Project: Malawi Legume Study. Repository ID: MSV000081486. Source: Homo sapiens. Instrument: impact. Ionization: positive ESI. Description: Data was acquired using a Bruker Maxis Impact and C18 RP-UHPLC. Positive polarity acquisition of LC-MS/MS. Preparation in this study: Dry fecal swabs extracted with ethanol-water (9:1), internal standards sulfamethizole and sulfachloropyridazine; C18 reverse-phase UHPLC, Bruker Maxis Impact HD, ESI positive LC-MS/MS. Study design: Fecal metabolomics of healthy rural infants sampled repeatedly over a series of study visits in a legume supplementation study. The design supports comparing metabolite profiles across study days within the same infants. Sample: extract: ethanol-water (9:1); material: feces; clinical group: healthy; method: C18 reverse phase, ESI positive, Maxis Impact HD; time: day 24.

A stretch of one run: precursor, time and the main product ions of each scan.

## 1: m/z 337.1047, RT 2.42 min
99.9858|9  137.0527|11  148.1157|11  156.1204|9  171.0030|9  207.0553|10  225.0543|11  232.0383|12  239.0044|11  272.1370|20  273.0009|10  274.1367|13  276.0091|12  279.0700|12  313.0765|15  313.1953|13  316.0380|10  318.1471|21  321.1021|10  331.2143|9  335.1693|12  337.1068|100

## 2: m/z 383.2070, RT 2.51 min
105.0702|16  159.1198|21  165.0899|19  165.1285|12  237.1643|15  239.1799|18  255.1741|13  257.1898|16  261.1580|21  265.1618|12  283.1714|63  301.1811|64  311.1593|23  312.1706|12  319.1912|40  320.1926|14  329.1758|58  337.0284|13  347.1829|100  348.1883|37  365.1965|88  383.2111|98

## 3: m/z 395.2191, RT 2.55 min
135.0184|7  138.0498|4  163.0219|4  172.1079|5  192.1051|9  201.1078|5  214.1080|4  216.0894|6  220.1114|5  226.1549|6  237.0892|5  266.1292|10  272.9927|4  278.1383|100  279.1479|10  280.1535|8  293.1824|5  304.2006|6  327.2203|4  333.9764|5  359.9985|7  393.1966|31

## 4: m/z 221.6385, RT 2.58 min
100.0710|6  107.0480|100  108.0508|12  109.1026|8  137.0749|5  141.9473|5  145.0651|5  148.1165|7  149.0579|11  155.0672|4  159.9463|5  174.0123|5  177.0556|6  178.0757|4  188.1346|9  198.0587|6  199.9946|5  206.1168|35  207.1240|8

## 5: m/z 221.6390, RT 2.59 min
90.9509|4  100.0749|7  107.0490|100  108.0561|10  112.1071|5  116.9831|5  121.0661|6  145.0399|7  151.9850|4  167.0462|5  178.9064|5  190.0628|4  200.0872|5  205.0052|5  206.1163|45  207.1222|11

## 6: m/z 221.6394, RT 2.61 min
99.0767|8  107.0484|100  108.0527|6  133.9722|5  137.9646|5  148.1030|6  149.0596|6  161.0612|7  179.0239|7  188.9452|5  198.0641|8  198.9584|6  199.0673|13  204.0772|6  205.0158|6  206.1171|28  207.1303|11  208.0711|9  210.0398|6  213.1403|5

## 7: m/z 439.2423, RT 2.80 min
116.0796|4  119.0516|15  147.0439|100  204.1049|35  205.1093|8  221.1303|7  274.1940|10  275.1786|11  276.1767|6  292.2020|43  293.2051|7  363.0498|5  421.1617|6  439.2400|31

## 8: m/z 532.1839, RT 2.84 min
86.0970|7  140.0674|8  226.1105|8  229.1244|7  327.0505|8  341.0692|11  343.0671|7  353.0626|63  353.7370|7  354.0670|39  357.6908|8  367.0781|14  385.0904|31  397.0583|28  397.0918|55  398.0968|9  415.0548|11  415.1061|100  416.1101|18  418.0990|9  453.8840|8  532.1799|15

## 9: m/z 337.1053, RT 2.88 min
112.0761|5  115.0524|5  120.0836|5  126.0906|12  146.0562|5  154.0271|7  207.0640|6  208.0548|4  221.1165|5  227.1114|6  261.0963|5  269.9379|7  272.9114|5  281.0801|5  292.1494|7  293.1158|5  293.8666|7  312.8791|4  313.2030|8  315.1372|6  318.1700|4  337.1057|100

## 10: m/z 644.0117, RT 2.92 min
147.1143|6  245.1063|6  248.1306|7  298.9347|6  381.2321|7  395.0797|5  399.0649|6  399.0947|6  403.8456|6  421.1753|5  499.1906|7  518.5800|10  548.1696|5  563.0657|7  571.9926|5  581.9135|6  602.0085|6  610.1867|6  622.0348|8  624.9708|9  641.0078|13  644.0076|100

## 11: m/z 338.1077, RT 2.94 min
100.0663|23  127.0937|25  145.0631|33  147.0453|22  164.0724|22  182.0260|25  187.7855|37  207.0274|21  214.9479|32  230.0889|31  261.0812|27  263.2390|24  284.1041|24  285.0361|28  295.0624|20  297.0551|37  299.9981|35  307.0625|21  309.0592|24  315.1147|29  331.2155|39  338.1126|100

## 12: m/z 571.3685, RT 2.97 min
126.0568|11  144.0661|19  162.0766|100  163.0790|20  167.0826|11  197.0793|5  230.0485|6  235.1497|5  240.1504|5  252.9162|6  263.0591|5  328.1153|7  398.1120|6  447.8426|6  458.1348|6  477.3282|5  478.9257|5  511.8936|6  526.2496|6  532.6990|5  538.0723|5  571.3608|16

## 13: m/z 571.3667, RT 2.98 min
144.0669|14  161.0984|10  162.0772|100  164.0800|13  310.1289|11  333.3961|9  334.7867|9  337.2091|10  338.0901|9  339.2255|9  355.2744|16  394.6690|11  412.9440|9  422.6634|9  432.8593|10  470.1985|10  471.0819|9  503.1445|11  538.2487|14  555.3394|13  565.8830|10  571.3721|21

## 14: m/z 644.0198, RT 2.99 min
125.9892|9  153.0365|10  188.9285|9  223.0304|10  247.9498|8  281.3506|10  290.8735|8  327.9830|11  353.2372|13  408.1426|8  414.0354|9  442.1827|10  457.4921|8  471.3275|9  518.5451|9  526.1801|9  541.8909|10  581.4522|10  587.6420|10  591.9880|8  602.0254|12  644.0126|100

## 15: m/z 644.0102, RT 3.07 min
151.1501|6  163.0621|5  196.9790|6  262.0966|6  302.0559|7  332.2122|6  339.0798|6  343.1736|6  347.1389|9  381.2136|6  428.0547|6  445.1174|6  456.5274|8  508.6775|6  530.1237|7  547.4556|5  558.7949|6  598.9877|6  603.0316|5  640.9997|11  642.2717|7  644.0115|100

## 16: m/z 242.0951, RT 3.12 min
96.0873|7  122.0327|7  124.0536|9  137.0613|20  140.9825|7  143.0924|9  143.1137|9  145.9875|10  150.0666|9  153.0219|6  158.0498|6  165.0367|6  167.0599|9  179.0003|7  179.0669|7  182.0532|7  197.0066|10  219.0753|8  221.9064|8  222.0766|11  225.1247|9  242.0943|100

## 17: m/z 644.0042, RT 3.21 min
150.0887|9  244.8839|7  305.1722|9  316.0754|7  353.9590|10  372.0880|8  379.0083|8  408.9782|11  437.7073|11  469.1479|10  482.2446|7  562.0037|7  564.6364|9  602.0150|17  603.0336|11  606.1081|10  612.6904|8  621.5306|8  622.0213|9  641.0060|19  641.2234|8  644.0115|100

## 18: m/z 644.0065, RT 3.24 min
120.0770|9  165.0975|11  177.0604|12  227.1235|9  236.0057|9  236.9760|9  299.1331|14  317.0335|9  333.0118|9  342.2336|9  395.4631|11  430.1414|10  445.3064|9  489.1068|12  499.1261|9  500.2528|14  509.1172|10  518.6235|12  619.1689|12  641.4887|11  642.3116|11  644.0104|100

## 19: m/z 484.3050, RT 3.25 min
91.0535|8  110.0731|9  136.0735|13  161.0986|14  178.0513|8  178.1928|16  208.1396|8  209.0479|8  248.9866|9  332.8395|8  345.1328|9  352.1213|8  362.1781|8  363.1942|10  401.0168|8  401.1920|8  436.8546|10  438.2996|18  466.2973|10  467.8319|9  482.1832|8  484.3012|100

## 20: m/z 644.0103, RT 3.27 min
215.0721|6  264.0998|6  352.1703|8  385.2172|7  397.0904|6  398.0488|6  406.1552|10  458.4897|7  461.5525|6  478.2068|6  479.6652|11  489.8196|10  514.6595|8  537.5248|7  539.7812|6  543.1008|6  561.2539|6  566.1898|6  575.1982|9  600.6119|7  640.9975|8  644.0092|100

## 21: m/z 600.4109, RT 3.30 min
86.0944|4  126.0533|7  144.0657|6  145.0664|4  161.1277|5  162.0758|100  163.0779|6  180.0845|10  181.0855|4  210.1138|5  339.1442|5  351.0958|5  389.0430|5  435.2628|5  441.1171|6  441.1545|4  447.5467|5  461.9919|6  505.2772|5  528.9296|5  598.3369|6  600.4132|15

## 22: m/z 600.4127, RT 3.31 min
96.0432|5  126.0557|9  144.0671|13  145.0986|5  162.0746|100  163.0746|5  180.0880|14  183.0402|7  210.0632|5  230.7592|6  344.0603|5  394.0779|5  403.3243|5  404.3272|5  430.1775|6  454.1263|6  454.9964|5  469.0672|5  533.5513|5  542.8148|5  597.3071|5  600.4172|25

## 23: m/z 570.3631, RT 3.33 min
96.0433|5  127.0388|4  144.0649|15  145.0553|5  162.0536|5  162.0756|100  180.0867|24  355.2583|20  356.2651|4  442.0549|4  570.3694|19

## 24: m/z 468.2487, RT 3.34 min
81.0347|11  210.0347|10  212.1200|12  216.1088|12  225.1389|11  228.1747|10  270.1509|13  285.1606|15  286.1699|24  330.2416|9  343.1648|40  344.1743|100  345.1755|24  354.0748|13  358.4344|10  363.1170|11  406.8907|10  409.3783|12  428.4992|11  452.3185|12  465.1987|24  466.2063|31

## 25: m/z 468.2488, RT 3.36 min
147.1137|15  156.0710|13  164.0812|11  211.1210|22  213.1316|9  225.1385|9  226.1408|9  233.0717|9  240.1227|11  266.1386|9  270.1367|14  271.1468|20  285.1585|50  286.1676|25  314.0622|8  338.2344|9  339.2115|9  344.1723|100  345.1786|25  387.7071|8  466.2208|8  468.2529|93

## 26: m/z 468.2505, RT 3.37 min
177.0280|7  224.1176|8  225.1379|18  240.0488|7  271.1431|13  272.0670|8  279.1651|7  285.1614|21  329.1570|11  336.9759|8  343.1651|13  344.1763|100  345.1740|26  381.0274|9  392.0493|7  395.2138|8  410.6578|8  432.0841|7  465.2031|10  466.1819|8  466.2825|9  468.2550|91

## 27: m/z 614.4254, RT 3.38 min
133.9743|10  144.0736|11  162.0759|87  163.0801|16  180.0879|35  254.1971|10  278.0693|11  299.1285|12  307.0222|14  343.0908|10  368.1076|11  381.3033|20  396.1639|11  399.3305|11  468.1455|11  487.2038|13  492.2500|10  517.0130|11  539.1277|11  555.3898|11  611.3167|11  614.4236|100

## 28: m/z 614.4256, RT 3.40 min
103.0671|7  144.0665|8  162.0760|100  163.0717|7  180.0899|8  251.1786|7  274.0382|6  300.1455|6  301.1179|5  337.1057|6  357.1475|6  381.3122|11  399.3226|10  507.0961|5  512.7552|8  521.9266|6  528.6319|5  535.0493|7  542.0829|6  552.9605|6  596.7526|6  614.4252|26

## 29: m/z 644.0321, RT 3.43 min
266.9982|51  288.1200|43  330.0539|47  337.1153|49  400.2079|53  456.4694|43  477.2617|49  482.6818|46  504.7296|49  560.9784|49  569.0388|44  575.0928|49  589.1481|44  596.6018|59  602.0083|50  613.2845|49  624.3487|56  637.2946|54  640.9917|94  641.7664|63  642.2302|59  642.4291|100

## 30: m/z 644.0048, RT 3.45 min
215.1196|10  237.1262|10  243.0270|13  247.0159|11  285.1711|10  331.1805|9  345.1953|9  356.0331|9  373.2061|11  382.9525|10  386.4345|12  403.9791|13  434.9943|13  449.1339|12  534.8100|12  568.3138|10  578.1811|12  593.2957|10  622.0126|10  623.0172|13  632.8041|11  644.0129|100

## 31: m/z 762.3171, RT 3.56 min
140.0684|23  177.0628|7  273.1649|11  306.1130|7  320.0858|12  341.1410|9  347.0739|16  349.0741|10  350.0749|12  397.1110|7  448.9431|7  455.2059|7  512.0765|9  512.1541|8  514.1650|60  515.1512|11  516.1685|14  536.3839|7  567.2288|8  600.9590|8  638.2294|10  762.3141|100

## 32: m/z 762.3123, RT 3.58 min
148.0718|6  273.1622|6  303.0769|8  347.0673|18  348.0833|6  429.1063|5  430.1371|5  434.2038|5  472.1589|4  505.1060|4  512.1442|4  513.1693|5  514.1101|5  514.1621|30  515.1725|20  519.1938|6  550.6924|5  637.2478|5  638.2302|9  754.6866|4  760.3022|4  762.3173|100

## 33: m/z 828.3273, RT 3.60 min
124.0802|11  145.0542|10  166.0646|12  180.0993|13  244.1324|10  303.1694|11  344.1688|18  353.0601|12  394.1003|17  395.0712|18  413.0784|68  414.0963|17  463.3719|12  476.9386|12  520.0680|10  520.1517|19  580.1649|18  631.2311|11  657.1439|17  703.6327|10  752.5565|10  828.3307|100

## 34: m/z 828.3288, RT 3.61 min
166.0811|8  167.0730|6  180.1046|7  206.0852|6  220.0856|7  343.1659|21  353.0553|10  413.0821|38  414.0846|8  427.6743|7  450.1513|6  520.1407|6  578.1645|8  579.1752|7  580.1755|23  581.1767|8  623.1763|6  646.9185|7  703.2490|8  704.2568|9  770.3055|7  828.3316|100

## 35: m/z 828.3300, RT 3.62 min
166.0842|12  283.1437|11  316.1312|6  343.1672|25  344.1711|6  353.0576|13  413.0843|42  414.0868|15  415.0861|6  444.0944|8  520.1505|11  538.1642|10  562.1679|8  580.1607|7  581.1826|13  599.8193|6  632.2248|6  663.9930|6  703.2405|8  704.2535|8  726.1282|6  828.3307|100

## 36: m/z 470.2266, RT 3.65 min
125.0696|16  129.0562|11  138.0686|19  200.0856|12  213.1040|18  264.1904|11  296.9952|12  297.1350|11  317.2042|11  345.1463|100  346.1482|25  347.1675|16  350.1201|11  395.2898|11  420.8178|13  421.2454|11  451.2515|11  467.2499|11  468.1947|15  468.2301|15  468.3083|66  470.2321|22

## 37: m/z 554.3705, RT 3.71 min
126.0551|7  144.0639|16  162.0755|100  180.0855|22  357.2787|4  467.5109|5  554.3686|30

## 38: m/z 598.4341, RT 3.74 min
80.0476|7  114.0551|8  144.0668|20  145.0656|12  162.0754|100  325.1925|8  331.1205|7  353.0877|9  383.3334|14  388.8442|9  401.1396|11  418.0621|8  423.1090|9  433.0704|8  464.8943|8  487.6626|9  499.2092|8  517.5115|10  551.1857|8  577.2401|10  595.2615|9  598.4368|30

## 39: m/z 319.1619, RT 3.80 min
125.0585|8  127.0754|11  133.0622|8  151.0672|9  180.1104|10  194.0923|8  210.0952|9  212.1261|8  213.1375|8  214.0969|8  229.1314|17  257.1031|10  258.8962|8  273.1625|16  285.1695|11  293.0862|12  297.1658|11  298.1408|9  299.1316|14  299.1557|10  301.1562|100  302.1585|8

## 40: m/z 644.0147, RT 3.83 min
162.9152|9  174.0889|9  183.0892|8  211.0646|8  223.1498|10  304.8792|9  320.1135|13  321.3485|14  338.1497|8  397.1748|20  425.1497|8  454.5365|8  488.3310|11  501.2159|11  509.4710|10  546.6322|9  552.8153|9  628.2433|8  641.0046|17  642.0110|13  642.2949|10  644.0099|100

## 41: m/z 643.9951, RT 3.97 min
130.0847|74  140.0404|67  202.9309|61  209.1109|59  237.9430|85  246.9187|63  248.9264|67  256.9608|74  302.1578|63  316.0504|61  355.2687|76  373.1359|80  381.1506|65  387.1452|61  443.6967|76  507.5988|61  515.1542|67  530.5818|61  559.3529|65  579.2534|65  624.8613|80  642.4202|100

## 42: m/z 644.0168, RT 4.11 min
163.0765|12  208.0802|9  224.0198|11  240.1053|9  265.1376|10  285.1361|12  298.1553|9  323.1465|9  326.9456|9  339.1192|9  377.3708|9  395.1369|9  437.3654|10  445.2319|9  446.7846|12  447.2873|10  479.2737|10  548.0967|16  575.1213|11  641.1143|9  641.5989|10  644.0105|100

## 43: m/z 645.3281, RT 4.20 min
177.0559|51  216.1011|45  234.1133|31  302.1512|26  321.1392|26  357.1781|100  358.1869|35  363.1150|34  375.0330|26  397.1718|26  404.2290|25  416.9063|31  431.9989|25  502.2350|34  522.2549|29  524.2111|34  540.2770|28  596.0012|31  612.7398|25  613.1842|38  622.0296|35  645.3349|54

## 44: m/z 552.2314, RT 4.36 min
149.1328|7  189.1632|9  229.0994|6  330.1883|6  359.0609|6  395.2295|29  413.2349|48  414.2388|13  431.2495|16  493.1983|26  494.1918|6  495.2052|5  511.2071|36  512.2099|7  513.2036|7  529.2136|100  530.2178|40  531.2197|12  533.2058|6  546.0143|5  546.2373|6  547.2217|6

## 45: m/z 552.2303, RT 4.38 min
161.1408|5  211.0568|4  235.0972|5  349.0549|5  374.0985|5  395.2270|28  396.2283|11  398.2116|5  413.2356|61  414.2377|11  431.2426|8  432.2552|6  447.2377|4  449.2563|8  461.9664|6  493.1951|31  511.2046|46  512.2095|15  518.3275|6  529.2127|100  530.2122|23  531.2067|18

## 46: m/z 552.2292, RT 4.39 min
161.1354|6  249.0822|4  287.1681|4  331.1602|4  349.0652|4  395.2278|32  396.2387|5  413.2395|36  414.2464|16  415.2430|4  424.3344|4  431.2395|13  432.2557|8  449.2581|5  493.2008|18  494.1930|17  511.2053|39  512.2076|8  513.1984|4  529.2140|100  530.2165|34  531.2143|11

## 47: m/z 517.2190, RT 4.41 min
98.9875|10  142.9369|100  147.0401|9  151.1508|10  160.9423|11  178.1243|11  181.1213|10  206.0530|14  226.0510|9  257.0856|9  257.1133|9  334.0451|10  366.1607|9  386.8838|10  407.1284|10  419.1280|11  459.5535|10  473.1834|10  509.2044|14  514.3823|11  514.4109|11  517.2174|66

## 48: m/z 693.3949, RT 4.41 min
130.0874|8  190.0835|10  216.1004|20  231.0417|8  262.1417|8  301.0923|10  301.1574|100  302.1602|16  339.1705|10  357.1889|14  379.1587|25  380.1711|8  385.2051|15  403.2268|23  413.2411|9  504.2621|8  505.2757|8  532.4548|9  550.3079|10  629.3619|8  675.3767|15  690.7231|8

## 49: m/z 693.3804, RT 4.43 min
81.0724|12  86.0997|10  113.0593|14  194.1192|10  211.1429|10  212.8953|9  216.1003|14  237.0199|9  301.1545|100  319.8907|10  357.0168|11  357.1806|22  381.1767|9  385.2166|15  398.7271|9  403.2256|9  467.0792|9  504.2478|11  553.3082|10  588.6636|9  594.2428|9  669.6899|9

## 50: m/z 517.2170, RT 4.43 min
83.0470|10  129.0544|7  142.9375|100  249.1286|6  285.1166|9  285.1797|6  313.2048|7  322.9142|7  357.2781|9  378.0010|6  401.2091|7  419.1338|7  434.7408|8  436.1205|8  439.4073|8  453.1959|7  493.2029|8  494.7489|9  498.7577|8  510.1422|7  514.3818|10  517.2192|43

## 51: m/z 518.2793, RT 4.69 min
157.9449|5  175.1541|8  249.0515|5  383.3275|8  395.2301|18  401.3355|14  413.2346|41  414.2366|9  418.2157|5  431.2474|44  432.2472|7  449.2549|33  450.2648|13  461.2909|6  467.2682|100  468.2664|29  469.2732|7  486.2803|8  495.2647|51  496.2745|14  497.2591|7  513.2647|7

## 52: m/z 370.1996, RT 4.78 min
110.9752|53  123.0799|42  127.0734|42  131.0903|58  160.0678|51  170.1042|56  172.1315|54  173.1311|53  200.0693|44  208.0056|44  246.0308|46  285.9458|51  287.1976|44  289.1372|46  290.9229|51  308.7004|60  311.8864|42  322.1916|63  327.1326|68  338.9971|100  345.0505|58  346.6957|51

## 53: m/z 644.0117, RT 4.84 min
232.1583|8  291.1307|11  296.1446|8  299.1794|7  307.0437|8  357.2295|9  434.1239|8  441.2318|8  476.2483|9  498.5230|8  500.1702|8  508.0549|8  515.1810|9  524.2260|8  532.2928|9  551.2172|8  552.8967|9  567.5611|13  585.4825|8  599.0535|8  641.0303|8  644.0101|100

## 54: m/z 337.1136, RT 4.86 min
83.9572|100  98.9933|74  152.9759|91  167.1160|54  170.8974|83  199.1542|69  209.0875|57  215.0207|60  231.0980|80  249.9221|69  250.9458|63  252.0596|57  253.1475|91  255.8366|57  263.1402|77  289.8813|74  310.9756|83  312.9304|60  313.0081|63  320.2220|71  332.2132|69  335.2110|94

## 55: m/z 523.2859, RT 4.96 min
122.0638|10  136.0701|9  183.1198|11  184.0741|9  209.0402|10  248.0937|10  267.1104|9  277.1077|10  341.3048|9  355.0359|9  361.0703|12  362.1736|20  380.1866|14  416.1280|11  445.2049|14  459.1178|12  464.2115|100  465.0730|9  466.2044|11  501.2176|14  509.2454|10  523.2853|67

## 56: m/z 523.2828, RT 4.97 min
106.0472|7  146.8299|10  165.0732|8  184.0693|13  203.1497|10  204.1741|8  209.0927|8  254.0441|10  297.1697|9  310.1815|8  325.2153|8  334.1835|18  339.2860|12  341.3090|12  362.1758|15  373.7316|8  418.7993|8  464.2101|100  465.2144|36  466.2039|20  475.2031|11  523.2814|47

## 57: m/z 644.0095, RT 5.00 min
176.1171|10  188.0203|8  217.9611|8  222.0754|8  335.1966|9  396.0135|9  444.9947|9  448.7842|8  475.3437|8  479.9773|8  483.0600|8  521.2167|8  534.6935|10  555.1041|8  583.2734|9  602.0470|8  603.0347|10  603.6928|9  632.9448|12  641.2994|10  641.5259|12  644.0095|100

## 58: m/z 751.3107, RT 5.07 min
83.0221|8  278.2739|6  295.1122|7  299.1232|8  343.9768|8  383.0573|6  408.6593|6  437.1938|100  438.1574|7  438.2023|15  583.8572|7  607.1279|8  627.1068|9  653.3420|8  667.0195|10  679.5516|8  682.0244|8  689.0195|7  691.7759|7  698.9196|8  727.9756|7  749.0794|8

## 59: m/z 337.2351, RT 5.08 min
95.0085|6  129.0760|8  148.0744|5  154.0885|6  162.0396|7  176.1356|7  180.1035|5  191.1491|7  247.2258|5  248.0497|5  251.1310|7  275.1125|7  293.8917|5  296.0194|7  300.1502|5  305.1210|5  312.1795|5  314.8774|6  320.9560|5  329.1714|5  335.2172|13  337.2351|100

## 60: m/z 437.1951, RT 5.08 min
131.0284|8  137.1362|10  165.0872|7  209.0650|6  236.9072|6  282.8731|8  299.0406|6  328.2382|10  337.2047|11  343.0345|7  359.2113|7  370.1019|10  378.6783|7  381.1565|7  389.9470|7  395.2110|6  406.9226|8  408.8126|6  419.7825|8  421.2356|7  435.2121|7  437.1939|100
